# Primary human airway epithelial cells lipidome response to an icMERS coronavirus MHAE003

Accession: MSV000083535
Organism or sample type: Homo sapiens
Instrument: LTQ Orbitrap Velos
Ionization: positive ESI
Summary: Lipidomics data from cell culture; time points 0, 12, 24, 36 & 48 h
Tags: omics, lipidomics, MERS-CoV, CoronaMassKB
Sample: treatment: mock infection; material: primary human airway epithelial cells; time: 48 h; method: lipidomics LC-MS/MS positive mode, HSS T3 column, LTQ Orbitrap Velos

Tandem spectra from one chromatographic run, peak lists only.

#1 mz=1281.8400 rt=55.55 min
336.8713=31
716.9291=100
735.8278=56
744.7460=82
758.8964=69
780.3850=59
863.9666=50
870.9554=30
885.6216=34
991.2448=37
991.8666=43
1007.9148=88
1109.4749=34
1195.3500=34
1222.3970=34
1234.3713=45
1264.3435=35
1266.2468=39

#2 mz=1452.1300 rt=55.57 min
716.7976=9
717.8832=13
718.8092=100
719.7699=6
732.8577=12
733.8945=4
734.8010=71
735.7906=13
748.8179=14
901.9602=4
917.8290=11
1393.5302=5

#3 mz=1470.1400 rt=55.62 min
734.8546=93
735.7812=100
736.7456=21
748.7866=13
749.7937=18
750.7894=3
917.8942=5
918.8964=8
1410.5096=5

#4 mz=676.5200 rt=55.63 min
311.3883=14
312.3623=21
313.3719=13
364.3976=71
365.3966=100
366.3860=61
390.4567=4
391.4118=5
392.4208=5
657.7526=6
658.7149=39

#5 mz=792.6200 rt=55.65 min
184.1293=19
526.6621=3
605.7362=14
606.7758=18
607.7600=100
612.8333=38
614.8116=4
630.7965=8
651.7186=21
734.8569=8
774.9325=6

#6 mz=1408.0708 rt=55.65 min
357.6926=5
487.1325=5
542.9572=6
691.0034=15
692.7879=11
716.8193=12
718.8264=7
730.8751=9
731.6799=6
734.9101=100
758.3003=6
1004.6129=8
1059.5653=9
1126.3767=6
1147.2223=5
1255.9366=5
1301.6620=9
1312.5780=11

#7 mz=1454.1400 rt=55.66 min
718.1541=5
718.8702=89
719.8429=100
720.8215=22
732.8617=10
733.9625=15
734.8693=57
735.8441=65
736.8432=14
748.8795=12
749.8578=13
750.8799=4
901.9735=3
902.9453=5
917.8843=7
918.9319=13
1394.5189=8
1395.5482=4

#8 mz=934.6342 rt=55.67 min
305.3252=30
308.2327=100
326.3287=32
335.3963=41
397.6960=34
413.4424=30
595.5997=31
652.5176=45
675.5901=42
721.3645=30
730.7705=35
735.8610=29
874.8585=50
877.1477=45
903.3345=31
917.1506=58
918.2679=44
919.7108=43

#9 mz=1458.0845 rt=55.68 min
575.7657=8
601.8433=22
716.7717=33
719.8381=13
720.8111=30
721.8759=27
722.9662=24
734.8813=100
735.8973=21
736.8314=21
737.8987=27
738.9763=8
742.8286=38
756.7962=7
784.8823=13
905.1407=10
921.0063=8
1420.2988=11

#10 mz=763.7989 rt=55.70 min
120.9660=13
146.9814=16
164.0078=21
184.0730=100
185.0766=17
186.0779=9
343.0597=3
382.4026=4
403.9572=3
581.4841=7
601.5163=12
623.5012=20
651.5333=3
705.4803=8

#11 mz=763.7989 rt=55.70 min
184.2308=11
384.3872=9
577.8679=9
578.9330=10
579.7915=66
581.7239=5
623.8767=100
624.7977=5
705.7100=89
706.7528=11
721.8381=54
722.8380=5
746.9326=6

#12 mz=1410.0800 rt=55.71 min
288.7801=18
453.2296=11
675.7845=20
692.8574=85
718.8487=88
719.7867=14
732.9972=14
735.8125=92
736.9171=45
784.7776=15
808.4948=10
811.9910=19
858.9727=93
859.8719=100
877.9338=12
901.8145=35
1258.7817=15
1351.3810=22

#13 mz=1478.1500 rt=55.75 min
718.7880=18
719.7712=5
734.0351=4
734.8019=82
735.7905=33
736.8272=7
742.7900=31
743.8348=40
744.8167=100
748.8572=15
749.8348=6
756.7041=4
757.8790=6
758.8558=16
759.8438=4
760.7883=11
917.8585=11
1419.4658=6

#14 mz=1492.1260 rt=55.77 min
698.6865=4
718.8589=8
719.8452=6
732.7777=7
734.0348=4
734.8062=89
735.8273=4
748.7754=14
756.7611=18
757.7905=24
758.8734=100
760.8818=10
772.8215=16
773.7377=8
917.8091=10
941.8185=9
944.0601=6
1433.5304=6

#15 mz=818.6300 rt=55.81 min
184.1137=4
631.8914=13
632.8991=18
633.7820=100
760.9342=8
801.0349=3

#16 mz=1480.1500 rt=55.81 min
718.8082=87
719.7950=100
720.7968=26
732.8641=9
733.9283=10
734.9006=33
735.7802=33
736.8551=11
744.8136=46
745.7929=57
746.7886=21
759.8119=9
760.8668=59
761.8038=67
762.8854=15
774.8896=10
775.8784=13
1420.4495=11

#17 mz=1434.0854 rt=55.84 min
290.9343=5
717.0070=16
717.7652=6
718.9314=64
732.9385=16
734.9083=10
737.1273=3
756.7263=8
760.9128=100
763.1076=9
901.7135=8
995.2679=3
1029.0406=7
1313.6642=4
1416.1499=4

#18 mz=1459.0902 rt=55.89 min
716.7988=5
717.8770=3
718.9006=100
719.7186=3
732.8750=16
734.8710=9
736.9921=4
742.8040=56
744.8633=12
756.8889=9
760.8420=64
761.5859=5
811.0085=4
901.8149=6
926.0225=11
998.4316=3
1070.5366=3
1401.5179=15

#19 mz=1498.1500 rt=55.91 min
734.8160=39
735.8301=89
736.8270=87
737.8285=41
738.7959=9
749.9561=13
750.8578=18
751.9032=9
760.9466=35
761.8640=94
762.8356=100
763.8581=57
775.8948=18
776.9543=18
777.9491=10
919.9534=6
946.0493=7
1438.5562=13

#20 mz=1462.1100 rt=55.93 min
308.2067=9
716.7952=6
718.3241=10
718.9478=40
719.8751=27
720.7236=5
742.8958=4
743.8477=7
744.9388=40
758.8763=7
760.8322=8
761.9350=11
762.9468=11
884.8667=100
885.8865=47
926.0223=4
1288.7272=4
1403.5265=6

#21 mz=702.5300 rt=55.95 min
184.0718=4
311.2576=65
312.2612=100
313.2641=51
390.2768=10
391.2797=15
392.2829=10

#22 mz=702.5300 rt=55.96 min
390.4605=67
391.4661=100
392.4483=64
683.8284=16
684.7699=43

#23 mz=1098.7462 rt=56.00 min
594.8040=13
612.7893=100
774.8928=17
936.2853=6
937.0331=33
1081.2214=5

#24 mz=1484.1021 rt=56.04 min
601.8282=21
602.9375=45
718.9275=46
742.9286=56
744.8610=91
761.0105=61
761.9952=100
762.9286=36
768.8986=71
783.0710=32
802.0518=27
901.9683=22
908.9873=41
926.4774=22
927.7936=20
997.5082=20
1426.8042=17
1472.5908=17

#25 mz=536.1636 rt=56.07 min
149.0448=46
167.0553=18
221.0840=10
223.0633=10
225.0426=4
239.0945=7
281.0509=54
299.0615=100
341.0176=7
344.9760=21
359.0284=16
415.0363=44

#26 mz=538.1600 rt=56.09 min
149.0447=95
150.0435=11
151.0414=27
167.0551=35
184.0729=9
221.0844=11
223.0653=11
281.0508=47
282.0516=21
283.0481=49
299.0615=81
300.0618=42
301.0586=100
344.9748=19
345.9767=13
346.9736=46
361.0253=18
417.0340=35

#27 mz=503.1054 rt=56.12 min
149.0446=100
167.0551=34
221.0837=19
239.0945=11
281.0506=45
299.0612=87
326.9649=6
341.0173=9
344.9756=52
359.0282=21
415.0359=43

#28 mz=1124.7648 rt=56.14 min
297.3556=59
309.7582=75
498.5283=37
542.3032=35
566.4249=28
586.0259=24
638.8636=100
656.7720=30
801.0728=63
805.6094=25
921.0240=45
924.9240=26
1030.0984=39
1073.6388=22
1090.0554=28
1092.5392=25
1106.8440=36
1108.4008=36

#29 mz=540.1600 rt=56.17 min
149.0448=60
151.0412=40
167.0552=21
281.0500=21
282.0510=16
283.0482=52
284.0484=20
285.0448=23
299.0618=32
300.0617=28
301.0586=100
302.0592=35
303.0561=48
346.9737=23
348.9712=19
417.0336=26
418.0330=20
419.0321=70

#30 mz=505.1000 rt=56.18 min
149.0447=100
150.0437=12
151.0414=24
167.0554=37
169.0521=10
221.0841=10
281.0505=31
283.0479=28
299.0615=43
300.0618=22
301.0584=53
344.9762=16
345.9761=14
346.9736=43
361.0264=16
417.0346=25
445.2704=21
446.2726=10

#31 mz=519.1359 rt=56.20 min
109.0091=6
115.1543=5
149.0448=57
167.0549=20
193.0086=5
199.0164=5
280.2612=9
281.0505=53
299.0611=100
326.8826=6
344.9760=38
359.0323=10
415.0360=14
423.7721=5
513.3077=7

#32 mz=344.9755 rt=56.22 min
81.0294=12
103.1147=18
111.1478=28
126.9164=17
157.1699=65
187.1951=32
201.1750=19
230.2052=16
245.7807=39
267.7691=19
298.8528=55
300.3628=17
301.9983=15
304.8567=24
321.0374=70
328.2799=100

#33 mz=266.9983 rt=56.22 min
101.0066=87
157.9940=100
180.1075=86
215.9477=98
232.0675=96
237.8752=98
245.8881=96

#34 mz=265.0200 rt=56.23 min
57.0828=34
81.0189=23
95.0307=45
102.1209=14
123.0916=91
127.1554=19
137.9287=42
140.0297=100
151.0791=38
159.0893=23
204.2058=36
256.7791=16

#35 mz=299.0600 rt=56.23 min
101.1325=85
156.8239=68
170.1115=82
235.1031=70
248.9804=100

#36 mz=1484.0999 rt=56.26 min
367.0341=3
496.0497=5
722.9794=6
733.8344=6
738.0059=4
760.9101=100
761.8951=6
762.9154=3
764.1068=9
769.1097=8
782.3000=7
782.9146=19
783.8414=20
946.0338=6
947.3621=5
1092.9940=5
1424.4659=5
1425.8210=3

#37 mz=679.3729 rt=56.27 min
322.1400=35
324.1658=3
537.7225=8
538.8445=3
623.7069=4
661.1736=8
662.4651=100

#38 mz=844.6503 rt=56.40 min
184.1129=64
184.8355=5
589.8402=4
657.9032=16
658.8511=13
659.9180=100
661.7546=4
786.8463=72
827.0201=22

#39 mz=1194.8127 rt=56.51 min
563.4026=16
619.5368=19
675.6144=37
729.4221=58
731.6364=55
784.5034=10
785.4844=87
786.3789=3
787.7490=11
840.1724=9
841.5073=100
842.5494=3
843.8430=10
897.5668=56
899.8617=9
953.6122=15

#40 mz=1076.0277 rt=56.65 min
239.2037=36
257.1801=21
431.4031=26
472.2872=27
483.3544=100
550.5743=28
566.5316=38
654.7141=30
734.8016=32
769.5369=21
806.8116=80
848.9956=80
866.8877=22
868.3977=22
878.4879=38
949.0963=22
1019.2445=27
1044.2397=41

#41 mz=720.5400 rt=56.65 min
184.0730=100
185.0765=18
186.0775=6
578.5219=3
579.5242=24

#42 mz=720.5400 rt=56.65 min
184.1169=24
185.1005=5
577.7380=12
578.7278=53
579.7097=100

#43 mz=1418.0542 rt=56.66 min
559.8079=4
577.7651=100
700.7157=46
718.6860=68
941.0790=18

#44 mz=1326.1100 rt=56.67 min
540.9102=5
769.8658=4
786.9175=100
787.8597=28
788.9053=22
804.8768=4

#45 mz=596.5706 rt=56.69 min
393.4106=6
482.8956=6
520.7015=21
522.7719=8
534.6365=5
537.9597=17
538.7131=100
540.8145=8
541.6146=6
549.8951=5
552.6647=7
561.8041=8
569.1707=14
577.8511=8
578.8782=46
579.8356=31
580.7248=5
585.9554=11

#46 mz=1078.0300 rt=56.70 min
298.3553=17
474.3262=27
574.7944=100
591.8821=21
592.8143=36
724.8600=16
736.9962=16
917.0142=20
943.3699=34
953.9347=18
977.9586=19
1002.1836=15
1004.0710=16
1014.1801=17
1017.5754=15
1019.0156=23
1035.4081=32
1060.7527=17

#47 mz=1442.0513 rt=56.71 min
364.4365=24
577.8030=100
578.7111=4
583.7433=5
601.7628=27
700.8900=6
706.7347=3
718.1514=8
718.8386=67
724.7017=75
741.9385=3
742.8181=21
786.9277=8
941.0924=17
965.0250=4

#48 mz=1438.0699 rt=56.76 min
577.7333=74
578.7263=100
579.7358=50
718.6782=41
719.8058=70
720.8386=33

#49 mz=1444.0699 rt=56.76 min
337.3895=9
364.4349=3
390.4658=18
577.7759=100
578.7780=17
579.6854=10
585.7303=4
603.7776=4
708.8882=4
718.7312=66
719.7239=16
724.8525=10
725.8423=21
726.7568=80
942.3604=4
967.0239=9

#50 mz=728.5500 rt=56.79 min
95.0854=3
184.0728=3
293.3009=3
337.2732=60
338.2765=100
339.2799=62
340.2927=9
341.2937=5
390.2769=11
391.2796=20
392.2822=10

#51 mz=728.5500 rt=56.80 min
337.4124=17
339.4045=8
388.4122=6
389.4182=6
390.4376=80
391.4306=100
392.4082=29
709.7809=30
710.7638=22

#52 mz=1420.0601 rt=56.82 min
338.4084=8
364.3957=19
366.3687=6
560.8749=6
561.7628=5
577.7284=78
578.7228=100
579.8112=42
700.7503=36
701.7832=53
702.7951=30
718.7710=43
719.7769=73
720.7606=34
941.2195=11
942.1268=11
943.1583=17
943.8749=4

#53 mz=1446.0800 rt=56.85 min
337.3991=5
391.4120=9
577.7226=63
578.7083=100
579.7225=42
585.8077=4
604.7474=3
718.7175=44
719.7864=57
720.7472=32
726.7467=44
727.7793=70
728.8750=35
967.0380=4
968.0432=13
969.0985=15

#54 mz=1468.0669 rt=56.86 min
361.4372=10
390.4653=26
577.7361=79
601.7937=10
603.8218=6
609.8217=10
627.7957=18
718.6838=54
726.7899=4
734.9153=4
740.8223=4
742.8113=10
749.3758=8
750.7791=100
768.8395=12
967.0750=22
991.1573=7
1327.3418=4

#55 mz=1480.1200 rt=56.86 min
184.0729=100
185.0766=9
287.1660=3
329.2613=3
468.3345=4
497.1028=3
562.5506=3
891.4708=4
957.3658=3
1079.1128=4
1117.0864=4
1162.9532=7
1247.2168=7
1260.3641=4
1260.9563=5
1268.5232=12
1297.2034=9
1298.9969=14

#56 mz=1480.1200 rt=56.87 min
577.7100=63
578.7566=13
692.7414=11
693.8118=21
718.7404=87
719.8454=63
720.7501=29
732.9558=12
733.8065=17
734.9271=21
760.8178=96
761.8892=100
762.9069=42
768.7932=19
774.9470=19
786.8427=13
787.9642=23
801.0350=11

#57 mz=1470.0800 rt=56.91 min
390.4510=20
391.4476=7
577.7718=12
578.7711=23
579.8071=8
585.7006=5
603.7731=100
604.7067=6
718.7362=11
719.8280=16
720.8317=7
726.7592=45
744.7945=53
750.7711=15
751.8416=21
752.8753=21
968.3639=6
993.1525=14

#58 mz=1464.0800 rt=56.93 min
577.7308=50
578.7311=79
579.7633=37
603.7933=78
604.7620=100
605.7634=48
606.6173=4
718.8313=35
719.8121=44
720.7876=31
743.1240=3
744.2947=10
744.9222=38
745.7962=73
746.8075=48

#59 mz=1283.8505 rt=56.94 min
288.7558=18
480.4401=22
497.1542=66
760.9086=58
786.9266=20
787.9900=83
789.2522=79
870.1494=23
924.5826=18
932.3785=16
975.1053=17
993.1284=100
1054.7048=19
1118.9926=21
1168.7987=18
1230.1594=46
1248.2825=22
1265.3789=24

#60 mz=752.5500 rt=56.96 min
361.3957=12
362.4092=25
363.4125=16
390.4319=73
391.4326=100
392.4535=64
611.7588=47
734.7926=39

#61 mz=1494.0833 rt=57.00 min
390.4413=31
603.7200=100
627.7742=45
706.8505=10
726.7283=23
732.8335=13
733.7403=16
734.8209=44
744.7056=58
748.8550=10
750.7374=71
760.8597=46
761.8197=14
767.5889=8
768.7206=42
774.8964=10
787.8903=8
993.1063=17

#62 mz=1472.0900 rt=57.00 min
390.3195=15
391.4227=10
586.8093=4
603.7284=64
604.7965=100
605.8325=51
726.7278=21
727.8088=47
728.7520=24
744.8542=32
745.7582=59
746.7814=40
753.9276=3
994.1260=6
995.1903=10

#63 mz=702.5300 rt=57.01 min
311.3724=3
312.3745=3
337.3802=15
338.3614=22
339.4047=13
362.4022=3
363.4198=6
364.3831=71
365.3863=88
366.3778=36
390.3870=21
391.3838=26
392.3810=14
561.6573=100
683.7263=20
684.7493=35

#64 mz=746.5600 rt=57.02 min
95.0853=4
97.1015=4
109.1012=4
121.1014=3
184.0730=100
185.0767=11
186.0768=4
265.2515=8
266.2557=6
267.2575=3
603.5324=9
604.5361=12
605.5403=94

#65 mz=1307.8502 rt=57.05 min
511.5650=10
534.1997=10
574.6531=16
641.4834=13
768.9901=12
786.9514=98
854.8319=12
890.1437=25
999.1912=16
1016.0914=34
1017.2300=100
1023.0273=12
1090.3536=11
1143.5270=25
1167.5844=11
1178.8341=10
1277.6682=18
1289.5872=25

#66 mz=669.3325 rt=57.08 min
340.1334=31
650.8864=23
651.9153=41
652.5350=100

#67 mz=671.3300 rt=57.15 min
340.1994=6
341.1334=4
342.1490=15
652.9436=11
654.2792=100

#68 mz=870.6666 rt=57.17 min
184.1423=13
615.7765=3
629.8539=3
685.3353=9
686.0183=38
688.0250=4
810.7738=7
811.8192=8
812.9376=100
838.9180=4
853.1987=5
853.8839=5

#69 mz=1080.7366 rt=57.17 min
576.7672=61
594.9199=10
738.9160=6
756.7518=3
900.9712=19
918.8972=19
1063.0085=100
1063.9836=5

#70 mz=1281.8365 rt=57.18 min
529.7034=31
537.6234=39
632.7480=33
665.6197=34
744.9221=61
761.2128=43
774.9236=39
786.9728=32
813.8282=63
831.1798=29
991.2166=26
1004.0978=34
1032.8652=34
1119.5255=26
1143.2512=29
1224.5830=27
1238.5514=39
1264.4989=100

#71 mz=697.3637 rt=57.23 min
389.4695=15
523.7609=14
553.0751=31
572.8851=14
573.8016=56
575.6579=22
581.0194=94
599.8181=100
637.6782=27
639.4219=19
640.0889=30
640.8359=29
641.7659=36
653.6717=60
657.0823=15
678.8877=90
679.7961=96
680.6646=88

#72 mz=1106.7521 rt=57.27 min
520.6320=44
522.5631=20
590.9678=28
604.7931=42
609.7573=21
674.0214=22
741.7981=28
771.0289=23
778.9747=44
824.6770=42
927.0496=28
945.1580=100
962.2280=24
966.2793=20
1006.9601=58
1018.8217=24
1087.7374=23
1089.0283=85

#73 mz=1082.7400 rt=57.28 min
576.8787=10
577.7887=18
578.8134=11
595.8199=5
596.8314=4
740.9750=5
902.0634=4
903.0538=6
920.2085=6
921.0305=9
1008.2952=3
1022.8147=3
1065.0657=100

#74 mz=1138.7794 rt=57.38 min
498.4067=45
550.6033=23
554.5314=46
647.6340=28
652.0762=66
652.8065=40
667.7863=23
687.8031=23
688.5226=30
769.8656=51
778.9591=22
797.0250=42
814.8237=69
882.6469=30
918.9264=45
1063.2579=97
1103.0569=33
1121.1198=100
